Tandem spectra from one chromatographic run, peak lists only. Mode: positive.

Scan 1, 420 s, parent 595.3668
++++ (>50%): [595.3649]
++ (5-20%): [592.3556 / 592.8559]
+ (<5%): [87.0470 / 89.0611 / 121.0659 / 124.0832 / 133.0876 / 135.0813 / 144.0786 / 146.0967 / 147.0821 / 149.0971 / 165.0920 / 166.0929 / 177.1149 / 247.2080 / 248.2147 / 291.2362 / 297.2450 / 319.2269 / 407.2099 / 408.2129 / 451.2375 / 495.2657 / 593.3597 / 593.6863 / 593.8661]

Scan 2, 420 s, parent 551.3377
++++ (>50%): [551.3375]
++ (5-20%): [133.0878 / 548.3301 / 548.8323]
+ (<5%): [85.1040 / 89.0613 / 121.0675 / 124.0855 / 144.0790 / 147.0856 / 149.0961 / 163.1124 / 165.0929 / 177.1181 / 188.1016 / 193.1258 / 199.0965 / 221.1413 / 247.2098 / 248.2135 / 291.2393 / 363.1798 / 407.2122 / 451.2374 / 495.2680 / 549.3278 / 549.6564 / 549.8318]

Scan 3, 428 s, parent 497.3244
++++ (>50%): [497.3243]
++ (5-20%): [133.0875 / 494.3169 / 495.3015]
+ (<5%): [89.0607 / 177.1111 / 233.0720 / 251.0819 / 277.1062 / 353.2026 / 371.2118 / 494.8138]

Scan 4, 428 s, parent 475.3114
++++ (>50%): [473.3490 / 475.3100]
++ (5-20%): [472.3037 / 472.8044]
+ (<5%): [89.0617 / 371.2135]

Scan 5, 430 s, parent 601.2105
++++ (>50%): [601.2106]
+++ (20-50%): [381.0980]
++ (5-20%): [233.0808 / 479.1728]
+ (<5%): [89.0615 / 105.0357 / 133.0864 / 149.0627 / 163.0772 / 177.1142 / 234.0833 / 261.1114 / 261.2220 / 365.1360 / 382.1017 / 383.1033 / 409.1302 / 421.1309 / 480.1773 / 481.1791 / 599.3607]

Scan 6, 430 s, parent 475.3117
++++ (>50%): [473.3492 / 475.3110]
++ (5-20%): [472.3010 / 472.8035]
+ (<5%): [89.0610 / 133.0885 / 177.1152]

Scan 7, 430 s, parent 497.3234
++++ (>50%): [497.3228]
++ (5-20%): [494.3139 / 494.8168 / 495.3227]
+ (<5%): [85.1024 / 89.0618 / 105.0321 / 109.1018 / 133.0874 / 144.0756 / 177.1114 / 240.1180 / 241.2198 / 251.0818 / 275.2026 / 333.1958 / 472.2990 / 495.2406]

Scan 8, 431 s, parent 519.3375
++++ (>50%): [517.3767 / 519.3370]
++ (5-20%): [516.3278 / 516.8303]
+ (<5%): [89.0616 / 133.0868 / 144.0789]

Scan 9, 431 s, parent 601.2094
++++ (>50%): [601.2100]
+++ (20-50%): [381.0991]
++ (5-20%): [233.0804 / 479.1720]
+ (<5%): [89.0630 / 105.0348 / 133.0866 / 149.0596 / 163.0752 / 166.0918 / 177.1129 / 234.0858 / 261.1146 / 365.1404 / 366.1496 / 382.1011 / 383.1012 / 409.1299 / 421.1357 / 480.1756 / 599.3643]

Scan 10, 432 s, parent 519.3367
++++ (>50%): [517.3762 / 519.3378]
++ (5-20%): [516.3273 / 516.8293]
+ (<5%): [89.0612 / 133.0885 / 177.1148]

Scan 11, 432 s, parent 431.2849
++++ (>50%): [429.3225]
+++ (20-50%): [428.2768 / 428.7768 / 431.2850]
+ (<5%): [89.0627 / 133.0877 / 233.0695 / 251.0789 / 277.1012 / 406.2619 / 406.7630 / 429.2233]

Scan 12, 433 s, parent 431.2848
++++ (>50%): [429.3224]
+++ (20-50%): [428.2768 / 428.7752 / 431.2861]
++ (5-20%): [429.2815]
+ (<5%): [133.0862 / 215.0272 / 251.0846 / 277.0964 / 365.1541 / 406.2654]

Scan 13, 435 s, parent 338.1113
++++ (>50%): [251.0830 / 277.0985]
+++ (20-50%): [163.0255 / 189.0422 / 205.0916 / 207.0569 / 227.1074 / 233.0708 / 249.1186 / 318.2094 / 321.1264 / 338.1104]
++ (5-20%): [119.0027 / 148.0596 / 183.0791]

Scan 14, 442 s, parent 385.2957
++++ (>50%): [385.2962]
++ (5-20%): [207.0572 / 233.0693 / 251.0816 / 277.0979 / 362.2346]
+ (<5%): [161.0651 / 163.0321 / 183.0811 / 205.0891 / 225.0657 / 278.0978 / 321.1269 / 340.2208 / 362.7350 / 365.1529]

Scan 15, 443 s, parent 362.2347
++++ (>50%): [362.2333]
+++ (20-50%): [251.0819 / 340.2207]
++ (5-20%): [161.0669 / 183.0793 / 189.0468 / 207.0546 / 227.1052 / 233.0711 / 249.1191 / 271.1366 / 274.1795 / 277.0970 / 321.1230 / 340.7220]
+ (<5%): [89.0630 / 105.0357 / 119.0020 / 163.0311 / 163.0770 / 181.0436 / 205.0936 / 278.0974 / 296.1948 / 318.2143]

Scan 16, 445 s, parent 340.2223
++++ (>50%): [340.2209]
+++ (20-50%): [251.0833 / 277.0965]
++ (5-20%): [105.0349 / 161.0658 / 163.0759 / 181.0384 / 205.0916 / 207.0557 / 227.1085 / 233.0721 / 249.1180 / 278.1006 / 318.2067 / 318.7057 / 321.1252 / 338.1126]
+ (<5%): [119.0032 / 145.0180 / 148.0559 / 183.0787 / 189.0429 / 225.0646 / 280.2699 / 298.2784]

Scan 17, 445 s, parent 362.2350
++++ (>50%): [362.2359]
++ (5-20%): [163.0791 / 183.0789 / 205.0942 / 207.0548 / 233.0706 / 251.0784 / 277.0969 / 321.1245 / 340.2224]
+ (<5%): [105.0347 / 161.0664 / 163.0307 / 189.0407 / 227.1067 / 249.1191 / 271.1241 / 275.1910 / 303.1190 / 340.7237]

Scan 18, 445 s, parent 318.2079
++++ (>50%): [318.2084]
+++ (20-50%): [150.0632 / 207.0556 / 251.0816 / 277.1001]
++ (5-20%): [105.0340 / 148.0563 / 149.0602 / 161.0673 / 163.0294 / 181.0373 / 183.0806 / 189.0461 / 205.0953 / 225.0646 / 227.1051 / 233.0716 / 296.1926 / 296.6988]
+ (<5%): [89.0257 / 106.0377 / 119.0013 / 139.0530 / 203.0600 / 208.0606 / 252.0835 / 274.1808]

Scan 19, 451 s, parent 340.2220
++++ (>50%): [340.2214]
+++ (20-50%): [105.0347 / 163.0779 / 207.0570 / 251.0822 / 298.2760]
++ (5-20%): [142.1620 / 161.0651 / 163.0302 / 183.0797 / 189.0433 / 205.0944 / 225.0675 / 227.1036 / 233.0728 / 249.1193 / 277.0983 / 280.2658 / 318.2092 / 321.1231 / 338.1097]
+ (<5%): [145.0207 / 148.0598 / 259.0918 / 275.1927 / 278.1047 / 299.2793 / 319.2198]

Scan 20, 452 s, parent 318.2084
++++ (>50%): [318.2074]
+++ (20-50%): [149.0618 / 150.0661 / 161.0658 / 207.0549 / 251.0837 / 277.0978]
++ (5-20%): [105.0351 / 148.0570 / 163.0278 / 181.0406 / 183.0793 / 189.0473 / 205.0915 / 225.0660 / 227.1045 / 233.0699 / 259.0896 / 296.1891]
+ (<5%): [100.9948 / 106.0383 / 278.1012 / 303.1183]

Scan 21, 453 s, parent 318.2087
++++ (>50%): [318.2080]
+++ (20-50%): [150.0639 / 207.0551 / 251.0827 / 277.0983]
++ (5-20%): [105.0347 / 106.0367 / 149.0618 / 161.0645 / 163.0300 / 181.0347 / 183.0820 / 189.0449 / 205.0914 / 225.0663 / 227.1023 / 233.0710 / 296.1948]

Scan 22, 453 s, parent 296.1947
++++ (>50%): [251.0813 / 296.1959]
+++ (20-50%): [181.0378 / 183.0798 / 205.0944 / 207.0558 / 277.0995]
++ (5-20%): [105.0717 / 119.0011 / 135.1211 / 139.0518 / 145.0194 / 148.0617 / 161.0667 / 163.0278 / 225.0692 / 233.0723 / 252.0854]

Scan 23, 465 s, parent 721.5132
++++ (>50%): [721.5126]
+ (<5%): [177.1212 / 337.1049 / 407.1829 / 719.4407 / 719.4777]

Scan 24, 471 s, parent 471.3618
++++ (>50%): [471.3682]
++ (5-20%): [383.3353 / 426.3499 / 453.3333 / 454.3402]
+ (<5%): [143.0732 / 425.3385]

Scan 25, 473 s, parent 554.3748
++++ (>50%): [554.3749]
++ (5-20%): [551.3482]
+ (<5%): [552.3773]

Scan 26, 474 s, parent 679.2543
++++ (>50%): [365.1394 / 677.4850]
+++ (20-50%): [337.1071 / 366.1415]
++ (5-20%): [338.1104]
+ (<5%): [367.1462]

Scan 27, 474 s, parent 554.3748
++++ (>50%): [554.3737]
++ (5-20%): [551.3658 / 551.3948]
+ (<5%): [81.9011 / 133.0889]

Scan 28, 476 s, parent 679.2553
++++ (>50%): [365.1384]
+++ (20-50%): [337.1068 / 677.4858]
++ (5-20%): [338.1108 / 366.1413]
+ (<5%): [367.1407]

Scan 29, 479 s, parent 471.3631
++++ (>50%): [471.3678]
++ (5-20%): [95.0876 / 109.0997 / 147.1177 / 161.1345 / 411.3239 / 412.3393]

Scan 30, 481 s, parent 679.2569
++++ (>50%): [365.1388 / 677.4865]
+++ (20-50%): [337.1065 / 366.1412]
++ (5-20%): [338.1106]
+ (<5%): [365.0685 / 367.1408 / 677.3799]

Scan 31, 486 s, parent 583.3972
++++ (>50%): [583.3946]
++ (5-20%): [558.0185]
+ (<5%): [89.0605 / 133.0849 / 227.1305 / 267.1601 / 337.1063 / 483.3729 / 581.2871 / 581.4081]

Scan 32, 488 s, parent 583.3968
++++ (>50%): [583.3960]
+ (<5%): [337.1067 / 483.3684 / 558.0127 / 580.3690 / 580.8920 / 581.2913 / 581.3638]

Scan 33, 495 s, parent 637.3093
++++ (>50%): [581.2464]
+++ (20-50%): [337.0257 / 393.0883 / 525.1830 / 582.2493 / 637.3094]
++ (5-20%): [147.1175 / 394.0921 / 469.1197 / 526.1868 / 583.2500]
+ (<5%): [239.0484 / 295.1137 / 338.0302]

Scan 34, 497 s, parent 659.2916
++++ (>50%): [659.2908]
++ (5-20%): [657.4558]
+ (<5%): [337.1027 / 657.3665]

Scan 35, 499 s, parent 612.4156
++++ (>50%): [612.4165]
++ (5-20%): [283.2654]
+ (<5%): [315.0975 / 317.1765 / 337.1029 / 417.2419 / 609.3338 / 609.4205 / 610.3539 / 610.3948]

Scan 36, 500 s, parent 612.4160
++++ (>50%): [612.4155]
+ (<5%): [283.2629 / 317.1828 / 333.1082 / 365.1404 / 609.3417 / 609.3956 / 609.9124 / 610.3530 / 610.3995]

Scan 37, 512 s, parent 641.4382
++++ (>50%): [641.4363]
+ (<5%): [117.0903 / 305.1637 / 325.1981 / 337.1072 / 638.9311 / 639.4058 / 639.4444]

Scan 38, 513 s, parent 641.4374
++++ (>50%): [641.4370]
+ (<5%): [125.0959 / 325.1999 / 337.1078 / 338.1124 / 389.2573 / 639.3866 / 639.4455 / 639.8732]

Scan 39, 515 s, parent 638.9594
++++ (>50%): [325.2011 / 337.1031 / 365.1400 / 581.2435 / 635.4437 / 637.3127 / 637.4328]

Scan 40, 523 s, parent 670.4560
++++ (>50%): [670.4565]
++ (5-20%): [667.4028 / 667.5134 / 668.4144 / 668.5233]
+ (<5%): [311.2932 / 355.2852 / 668.4715]

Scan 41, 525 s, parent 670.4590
++++ (>50%): [670.4567]
++ (5-20%): [667.4074]
+ (<5%): [233.1750 / 389.2534 / 667.5103 / 668.4086 / 668.5238]

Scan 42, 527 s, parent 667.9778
++++ (>50%): [186.1268 / 337.1102 / 389.2577 / 447.3069 / 505.3305 / 621.4303 / 664.4329 / 664.4764 / 665.4232 / 665.4677 / 666.4436]

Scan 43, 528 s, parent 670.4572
++++ (>50%): [670.4571]
+ (<5%): [117.0926 / 407.2085 / 667.3980 / 667.5194 / 668.4648]

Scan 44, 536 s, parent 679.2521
++++ (>50%): [365.1368]
+++ (20-50%): [337.1052]
++ (5-20%): [338.1103 / 366.1406]
+ (<5%): [117.0907 / 175.1323 / 367.1442]

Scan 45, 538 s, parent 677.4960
++++ (>50%): [365.1366]
+++ (20-50%): [337.1058]
++ (5-20%): [117.0916 / 338.1092 / 366.1420]
+ (<5%): [87.0452 / 108.0860 / 115.0760 / 157.1255]

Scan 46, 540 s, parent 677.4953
++++ (>50%): [337.1060 / 365.1364]
++ (5-20%): [117.0923 / 338.1099 / 366.1417]
+ (<5%): [87.0452 / 108.0870 / 115.0745 / 137.1071 / 157.1255 / 175.1338 / 233.1738 / 243.1009 / 367.1421]

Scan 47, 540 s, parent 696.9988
++++ (>50%): [157.1040 / 186.1231 / 337.1047 / 621.4241 / 694.4610]
+++ (20-50%): [447.2872 / 695.4749]

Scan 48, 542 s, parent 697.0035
++++ (>50%): [384.3280]
+++ (20-50%): [401.3561 / 665.5994]
++ (5-20%): [117.0928 / 175.1343 / 337.1031 / 401.2283 / 693.4575 / 694.4703]

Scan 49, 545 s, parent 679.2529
++++ (>50%): [337.1065 / 365.1372]
+++ (20-50%): [366.1412]
++ (5-20%): [338.1092 / 381.3850 / 645.6324 / 646.6391]
+ (<5%): [87.0456 / 115.0739 / 117.0915 / 364.3554 / 367.1402 / 382.3855 / 663.6403 / 677.4409]

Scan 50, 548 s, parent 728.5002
++++ (>50%): [728.4982]
++ (5-20%): [725.4935 / 725.8297 / 726.1635 / 726.4974]
+ (<5%): [389.2497 / 505.3399 / 724.9662 / 725.6183 / 726.8337]

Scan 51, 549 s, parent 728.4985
++++ (>50%): [728.4964]
++ (5-20%): [725.4933 / 725.8321 / 726.1672]
+ (<5%): [117.0897 / 157.1045 / 337.1074 / 389.2536 / 505.3346 / 563.3812 / 724.9672 / 726.4985]

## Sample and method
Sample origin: Homo sapiens
Acquired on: maXis
Preparation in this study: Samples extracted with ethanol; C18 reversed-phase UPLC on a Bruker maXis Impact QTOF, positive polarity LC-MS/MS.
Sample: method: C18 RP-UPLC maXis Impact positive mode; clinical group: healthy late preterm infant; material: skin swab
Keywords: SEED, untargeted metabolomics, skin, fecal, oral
